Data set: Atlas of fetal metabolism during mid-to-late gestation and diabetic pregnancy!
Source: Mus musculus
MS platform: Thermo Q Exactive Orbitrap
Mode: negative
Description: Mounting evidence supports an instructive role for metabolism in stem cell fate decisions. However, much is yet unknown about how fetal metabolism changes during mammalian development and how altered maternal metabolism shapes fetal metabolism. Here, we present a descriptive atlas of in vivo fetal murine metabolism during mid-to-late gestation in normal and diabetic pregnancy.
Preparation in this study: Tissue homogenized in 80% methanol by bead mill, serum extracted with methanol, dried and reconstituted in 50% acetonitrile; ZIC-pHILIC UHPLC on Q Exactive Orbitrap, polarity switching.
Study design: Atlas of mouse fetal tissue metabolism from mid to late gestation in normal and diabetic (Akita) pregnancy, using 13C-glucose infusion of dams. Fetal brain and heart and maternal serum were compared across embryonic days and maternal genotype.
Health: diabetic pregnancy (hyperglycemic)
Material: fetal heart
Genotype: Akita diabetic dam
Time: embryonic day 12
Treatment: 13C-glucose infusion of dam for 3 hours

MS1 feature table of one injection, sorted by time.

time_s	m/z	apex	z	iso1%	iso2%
448	195.040	7.2e4	-	-	-
448	397.121	6.7e4	-	-	-
448	667.116	6.4e4	-	-	-
448	377.102	6.3e4	-	-	-
448	526.116	5.9e4	-	-	-
448	329.137	5.6e4	-	-	-
448	808.167	5.4e4	-	-	-
448	167.042	5.4e4	-	-	-
448	165.074	5.4e4	-	-	-
448	163.051	5.2e4	-	-	-
448	149.074	5.1e4	-	-	-
448	125.034	4.8e4	-	-	-
448	386.109	4.5e4	-	-	-
448	188.103	4.3e4	-	-	-
448	123.901	4.3e4	-	-	-
448	103.030	4.3e4	-	-	-
448	842.161	4.1e4	-	-	-
448	73.567	3.8e4	-	-	-
448	121.013	3.5e4	-	-	-
451	389.119	1.6e5	-	-	-
451	272.107	1.6e5	-	-	-
451	236.076	1.6e5	1	28	24
451	130.999	1.5e5	-	-	-
451	197.054	1.4e5	-	-	-
451	267.090	1.2e5	-	-	-
451	103.997	1.1e5	-	-	-
451	321.129	1.1e5	-	-	-
451	242.096	9.2e4	-	-	-
451	255.008	8.4e4	-	-	-
451	292.057	8.2e4	-	-	-
451	268.094	7.6e4	-	-	-
451	382.102	7.4e4	-	-	-
451	414.083	7.1e4	-	-	-
451	190.034	6.3e4	-	-	-
451	253.055	5.5e4	-	-	-
451	112.959	4.7e4	-	-	-
451	198.006	4.4e4	-	-	-
451	418.112	4.0e4	-	-	-
451	231.004	3.5e4	-	-	-
451	433.084	3.3e4	-	-	-
454	221.076	2.4e5	1	23	18
454	220.072	2.1e5	-	-	-
454	170.995	2.1e5	-	-	-
454	196.027	1.8e5	-	-	-
454	471.103	1.6e5	-	-	-
454	165.011	1.4e5	-	-	-
454	165.012	1.1e5	-	-	-
454	80.964	8.7e4	-	-	-
454	371.082	6.6e4	-	-	-
454	269.097	6.1e4	-	-	-
454	77.038	5.1e4	-	-	-
454	295.092	4.5e4	-	-	-
454	399.093	4.2e4	-	-	-
457	433.055	9.3e4	-	-	-
457	299.118	6.6e4	-	-	-
457	569.184	4.8e4	-	-	-
457	439.075	4.6e4	-	-	-
457	497.146	3.9e4	-	-	-
457	466.121	3.8e4	-	-	-
460	307.113	1.8e5	-	-	-
460	326.108	1.6e5	-	-	-
460	593.141	1.6e5	-	-	-
460	286.111	1.4e5	1	26	-
460	327.111	9.8e4	-	-	-
460	332.128	9.5e4	-	-	-
460	599.161	9.5e4	1	45	-
460	328.115	8.8e4	-	-	-
460	324.092	8.1e4	-	-	-
460	292.133	7.3e4	-	-	-
460	286.011	6.6e4	-	-	-
460	271.059	6.2e4	-	-	-
460	293.041	6.0e4	-	-	-
460	217.081	5.9e4	-	-	-
460	292.062	5.3e4	-	-	-
460	71.515	5.1e4	-	-	-
460	136.006	3.6e4	-	-	-
460	339.061	3.4e4	-	-	-
464	444.170	2.0e5	1	17	-
464	290.061	1.7e5	-	-	-
464	264.108	1.6e5	-	-	-
464	152.533	1.4e5	-	-	-
464	573.125	1.4e5	1	50	-
464	579.145	1.4e5	1	40	-
464	308.071	1.3e5	-	-	-
464	594.141	1.1e5	1	47	-
464	575.132	6.2e4	-	-	-
464	576.135	4.8e4	-	-	-
464	139.005	3.9e4	-	-	-
464	328.126	3.4e4	-	-	-
464	314.061	3.0e4	-	-	-
464	73.020	2.3e4	-	-	-
466	341.107	1.3e5	-	-	-
466	286.004	1.3e5	1	26	-
466	308.097	8.9e4	-	-	-
466	302.053	7.2e4	-	-	-
466	292.023	6.6e4	-	-	-
466	489.141	5.4e4	-	-	-
466	189.039	5.0e4	-	-	-
466	251.055	4.9e4	-	-	-
466	308.041	4.9e4	-	-	-
466	96.956	4.8e4	-	-	-
466	217.013	4.1e4	-	-	-
466	310.104	4.0e4	-	-	-
466	314.118	4.0e4	-	-	-
466	286.185	3.9e4	-	-	-
466	96.975	3.4e4	-	-	-
466	233.019	2.6e4	-	-	-
466	166.065	2.0e4	-	-	-
470	475.144	2.3e5	-	-	-
470	199.036	9.7e4	-	-	-
470	292.066	9.4e4	-	-	-
470	472.134	7.3e4	-	-	-
470	176.027	5.0e4	-	-	-
470	146.030	4.9e4	-	-	-
470	309.101	4.8e4	-	-	-
470	652.190	4.8e4	-	-	-
470	302.098	3.9e4	-	-	-
470	106.040	3.8e4	-	-	-
470	166.049	2.4e4	-	-	-
473	135.038	2.3e5	-	-	-
473	282.028	2.3e5	-	-	-
473	204.050	2.2e5	1	16	-
473	175.023	2.1e5	-	-	-
473	173.007	2.0e5	-	-	-
473	293.097	1.3e5	-	-	-
473	397.113	8.8e4	-	-	-
473	201.058	7.7e4	-	-	-
473	294.101	6.9e4	-	-	-
473	96.971	5.6e4	-	-	-
473	107.044	4.9e4	-	-	-
473	177.030	4.8e4	-	-	-
473	170.033	4.8e4	-	-	-
473	152.000	4.7e4	-	-	-
473	144.065	4.6e4	-	-	-
473	173.055	4.6e4	-	-	-
473	202.062	4.4e4	-	-	-
473	316.083	4.2e4	-	-	-
473	454.124	3.5e4	-	-	-
473	148.003	3.4e4	-	-	-
473	149.048	3.3e4	-	-	-
473	474.143	3.3e4	-	-	-
473	386.128	3.2e4	-	-	-
473	72.008	3.0e4	-	-	-
473	191.065	2.9e4	-	-	-
473	167.033	2.5e4	-	-	-
476	168.041	2.5e5	-	-	-
476	146.050	2.4e5	1	19	42
476	200.055	2.4e5	-	-	-
476	146.027	2.1e5	-	-	-
476	200.068	1.9e5	-	-	-
476	145.997	1.7e5	-	-	-
476	280.034	1.7e5	-	-	-
476	95.960	1.6e5	-	-	-
476	168.026	1.5e5	-	-	-
476	228.063	1.3e5	-	-	-
476	104.061	1.2e5	-	-	-
476	365.123	1.1e5	-	-	-
476	258.037	1.0e5	1	30	-
476	96.978	9.6e4	-	-	-
476	146.053	8.7e4	-	-	-
476	659.229	8.4e4	-	-	-
476	146.035	7.6e4	-	-	-
476	476.163	7.1e4	-	-	-
476	351.092	6.9e4	-	-	-
476	96.958	5.8e4	-	-	-
476	146.016	5.8e4	-	-	-
476	226.047	5.5e4	-	-	-
476	295.104	5.3e4	-	-	-
476	169.029	5.2e4	-	-	-
476	242.078	5.1e4	-	-	-
476	182.938	4.4e4	-	-	-
476	357.132	4.4e4	-	-	-
476	247.092	4.3e4	-	-	-
476	477.166	4.2e4	-	-	-
476	96.942	4.1e4	-	-	-
476	287.100	4.0e4	-	-	-
476	245.055	4.0e4	-	-	-
476	478.169	4.0e4	-	-	-
476	105.064	2.6e4	-	-	-
479	146.090	1.9e5	-	-	-
479	156.029	1.7e5	-	-	-
479	146.069	1.1e5	-	-	-
479	294.050	8.5e4	-	-	-
479	98.972	8.2e4	-	-	-
479	244.014	7.7e4	-	-	-
479	315.080	7.5e4	-	-	-
479	182.954	7.5e4	-	-	-
479	96.957	7.4e4	-	-	-
479	660.232	5.9e4	-	-	-
479	96.993	5.1e4	-	-	-
479	147.095	5.0e4	-	-	-
479	661.235	4.5e4	-	-	-
479	423.028	4.4e4	-	-	-
479	180.951	4.2e4	-	-	-
479	244.158	4.0e4	-	-	-
479	548.188	4.0e4	-	-	-
479	349.119	3.7e4	-	-	-
479	156.065	3.1e4	-	-	-
479	154.026	3.0e4	-	-	-
479	441.102	3.0e4	-	-	-
479	184.951	2.9e4	-	-	-
479	266.040	2.2e4	-	-	-
482	174.033	1.9e5	-	-	-
482	174.100	1.4e5	-	-	-
482	132.068	1.0e5	-	-	-
482	267.071	8.5e4	-	-	-
482	183.028	5.9e4	-	-	-
482	174.023	5.8e4	-	-	-
482	174.055	5.7e4	-	-	-
482	343.089	5.6e4	-	-	-
482	272.088	4.7e4	-	-	-
482	209.008	4.5e4	-	-	-
482	278.050	4.4e4	-	-	-
482	213.015	4.4e4	-	-	-
482	132.017	4.4e4	-	-	-
482	155.064	4.0e4	-	-	-
482	317.086	3.7e4	-	-	-
482	142.049	3.5e4	-	-	-
482	498.146	3.1e4	-	-	-
482	283.104	2.7e4	-	-	-
482	337.127	2.6e4	-	-	-
485	334.124	2.0e5	-	-	-
485	132.023	1.5e5	-	-	-
485	178.053	1.2e5	-	-	-
485	175.036	1.2e5	-	-	-
485	116.005	9.9e4	-	-	-
485	131.988	8.4e4	-	-	-
485	177.039	6.5e4	-	-	-
485	303.070	5.3e4	-	-	-
485	134.052	3.4e4	-	-	-
485	127.038	3.0e4	-	-	-
485	279.082	2.7e4	-	-	-
488	174.013	2.4e5	1	11	-
488	174.046	1.5e5	-	-	-
488	131.081	1.2e5	-	-	-
488	316.098	1.1e5	-	-	-
488	301.064	1.0e5	-	-	-
488	133.026	6.3e4	-	-	-
488	317.102	6.2e4	-	-	-
488	174.008	6.0e4	-	-	-
488	302.067	5.8e4	-	-	-
488	133.015	5.7e4	-	-	-
488	115.021	5.5e4	-	-	-
488	321.086	4.8e4	-	-	-
488	218.029	4.1e4	-	-	-
488	357.105	3.6e4	-	-	-
488	133.073	3.6e4	-	-	-
488	117.009	2.9e4	-	-	-
488	320.061	2.7e4	-	-	-
488	193.012	2.6e4	-	-	-
488	96.980	2.4e4	-	-	-
488	185.027	1.7e4	-	-	-
488	250.144	1.5e4	-	-	-
491	287.049	2.0e5	-	-	-
491	132.012	2.0e5	-	-	-
491	300.048	1.7e5	1	15	-
491	159.028	1.5e5	-	-	-
491	243.097	7.1e4	-	-	-
491	374.084	6.1e4	-	-	-
491	343.116	5.9e4	-	-	-
491	247.038	5.8e4	-	-	-
491	397.128	5.5e4	-	-	-
491	329.059	5.1e4	-	-	-
491	283.097	5.0e4	-	-	-
491	392.095	4.9e4	-	-	-
491	337.077	4.5e4	-	-	-
491	184.932	3.1e4	-	-	-
491	190.947	2.9e4	-	-	-
491	190.982	2.0e4	-	-	-
491	156.017	1.8e4	-	-	-
495	384.077	1.7e5	1	19	-
495	154.010	1.4e5	-	-	-
495	190.989	7.8e4	-	-	-
495	191.009	6.5e4	-	-	-
495	191.027	6.2e4	-	-	-
495	306.049	5.4e4	-	-	-
495	191.026	4.9e4	-	-	-
495	305.046	4.7e4	-	-	-
495	129.001	4.0e4	-	-	-
495	155.014	3.9e4	-	-	-
495	346.038	3.6e4	-	-	-
495	208.996	3.1e4	-	-	-
495	129.023	2.7e4	-	-	-
495	381.201	1.7e4	-	-	-
498	85.028	2.3e5	-	-	-
498	274.103	1.8e5	1	20	-
498	99.007	1.6e5	-	-	-
498	304.043	1.2e5	-	-	-
498	304.060	9.3e4	-	-	-
498	337.040	8.9e4	-	-	-
498	308.097	8.4e4	1	33	-
498	355.050	8.2e4	-	-	-
498	83.012	7.5e4	-	-	-
498	149.032	5.4e4	-	-	-
498	186.039	5.3e4	-	-	-
498	208.045	4.4e4	-	-	-
498	162.039	3.7e4	-	-	-
498	314.118	3.4e4	-	-	-
498	310.104	3.1e4	-	-	-
498	533.133	2.7e4	-	-	-
498	354.071	2.7e4	-	-	-
498	387.077	2.0e4	-	-	-
498	311.107	2.0e4	-	-	-
498	294.992	2.0e4	-	-	-
501	558.061	1.9e5	1	20	-
501	280.103	1.4e5	-	-	-
501	182.955	8.1e4	-	-	-
501	191.010	7.8e4	-	-	-
501	366.042	7.7e4	-	-	-
501	203.066	7.1e4	-	-	-
501	409.041	6.3e4	-	-	-
501	191.088	5.2e4	-	-	-
501	496.085	4.7e4	-	-	-
501	224.022	3.9e4	-	-	-
501	147.075	3.9e4	-	-	-
501	192.987	3.4e4	-	-	-
501	213.000	3.2e4	-	-	-
501	420.116	2.4e4	-	-	-
501	551.144	2.4e4	-	-	-
501	129.057	2.4e4	-	-	-
501	260.022	2.3e4	-	-	-
501	391.031	2.2e4	-	-	-
501	402.106	2.1e4	-	-	-
501	313.003	2.0e4	-	-	-
501	441.048	1.9e4	-	-	-
501	405.087	1.6e4	-	-	-
501	389.055	1.6e4	-	-	-
501	113.059	1.5e4	-	-	-
504	78.957	2.3e5	-	-	-
504	291.011	1.9e5	-	-	-
504	273.001	1.6e5	-	-	-
504	119.024	1.1e5	-	-	-
504	427.052	8.6e4	-	-	-
504	191.046	7.1e4	-	-	-
504	152.979	5.0e4	-	-	-
504	184.966	3.9e4	-	-	-
504	129.033	3.6e4	-	-	-
504	209.061	3.0e4	-	-	-
504	426.053	2.2e4	-	-	-
504	293.011	2.1e4	-	-	-
504	458.076	2.0e4	-	-	-
504	134.959	1.8e4	-	-	-
507	229.082	6.8e4	-	-	-
507	147.034	3.7e4	-	-	-
507	393.093	2.5e4	-	-	-
507	439.047	2.4e4	-	-	-
507	315.049	2.1e4	-	-	-
507	789.137	1.8e4	-	-	-
507	246.960	1.7e4	-	-	-
507	236.172	1.2e4	-	-	-
510	122.023	2.1e5	1	8	-
510	192.017	1.9e5	-	-	-
510	258.037	1.5e5	-	-	-
510	628.054	1.4e5	1	29	14
510	232.009	1.4e5	-	-	-
510	248.040	1.3e5	-	-	-
510	515.053	8.9e4	-	-	-
510	508.058	8.5e4	1	29	-
510	817.107	7.9e4	-	-	-
510	533.063	7.7e4	-	-	-
510	171.040	7.1e4	-	-	-
510	120.979	4.6e4	-	-	-
510	189.050	4.1e4	-	-	-
510	606.122	3.9e4	-	-	-
510	839.088	3.9e4	-	-	-
510	326.037	3.8e4	-	-	-
510	182.899	3.8e4	-	-	-
510	305.040	3.6e4	-	-	-
510	421.115	3.0e4	-	-	-
510	130.061	2.9e4	-	-	-
510	188.019	2.8e4	-	-	-
510	259.983	2.6e4	-	-	-
510	166.050	2.5e4	-	-	-
510	146.981	2.4e4	-	-	-
510	131.024	2.2e4	-	-	-
510	141.018	1.9e4	-	-	-
510	327.040	1.6e4	-	-	-
510	817.158	1.4e4	-	-	-
510	170.100	1.2e4	-	-	-
514	361.016	1.8e5	1	15	-
514	112.039	1.6e5	1	14	-
514	175.023	1.6e5	1	22	16
514	379.027	1.6e5	-	-	-
514	168.989	1.4e5	-	-	-
514	178.033	1.0e5	-	-	-
514	304.037	8.7e4	2	50	-
514	305.542	7.6e4	-	-	-
514	448.111	7.3e4	1	23	-
514	115.049	5.1e4	-	-	-
514	616.147	5.0e4	-	-	-
514	364.026	4.8e4	-	-	-
514	171.999	4.4e4	-	-	-
514	243.086	2.8e4	-	-	-
514	117.022	2.4e4	-	-	-
514	230.985	1.5e4	-	-	-
517	149.035	1.8e5	-	-	-
517	73.028	1.7e5	-	-	-
517	120.028	1.7e5	-	-	-
517	190.017	1.2e5	-	-	-
517	351.046	8.1e4	-	-	-
